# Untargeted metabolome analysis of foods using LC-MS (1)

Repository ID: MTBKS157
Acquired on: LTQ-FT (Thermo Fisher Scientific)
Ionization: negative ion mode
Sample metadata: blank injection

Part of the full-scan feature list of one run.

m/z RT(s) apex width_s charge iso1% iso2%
355.231 5397 6.0e2 54 - - -
689.503 5397 5.6e2 48 - - -
519.338 5400 7.7e2 14 - - -
864.402 5400 6.7e2 22 - - -
257.212 5402 1.5e3 81 - - -
1351.471 5402 7.0e2 26 - - -
329.252 5402 5.8e2 22 - - -
430.974 5405 1.1e3 42 - - -
450.226 5405 1.0e3 27 - - -
211.207 5405 6.6e2 45 - - -
463.274 5405 5.0e2 23 - - -
818.434 5408 1.1e3 22 - - -
800.422 5408 8.6e2 27 - - -
358.250 5408 6.1e2 24 - - -
795.441 5408 5.8e2 19 - - -
575.143 5411 2.0e3 8 - - -
490.130 5411 2.0e3 19 - - -
532.130 5411 1.2e3 36 - - -
963.544 5411 9.8e2 22 - - -
831.419 5411 9.0e2 25 - - -
517.597 5411 8.6e2 48 - - -
878.384 5411 8.3e2 33 - - -
690.545 5413 2.2e3 14 - - -
1078.768 5413 2.1e3 19 - - -
424.955 5413 1.6e3 13 - - -
552.439 5413 1.5e3 30 - - -
1381.069 5413 1.1e3 22 - - -
602.171 5413 1.1e3 25 - - -
340.239 5413 1.0e3 19 - - -
826.432 5413 1.0e3 16 - - -
862.407 5416 1.3e3 33 - - -
574.175 5416 1.0e3 19 - - -
876.385 5416 9.1e2 19 - - -
375.257 5416 8.9e2 19 - - -
502.204 5416 7.0e2 24 - - -
329.233 5418 1.3e3 11 - - -
602.135 5418 5.2e2 14 - - -
534.127 5421 1.2e3 33 - - -
347.244 5421 9.2e2 52 - - -
1365.980 5421 8.6e2 53 - - -
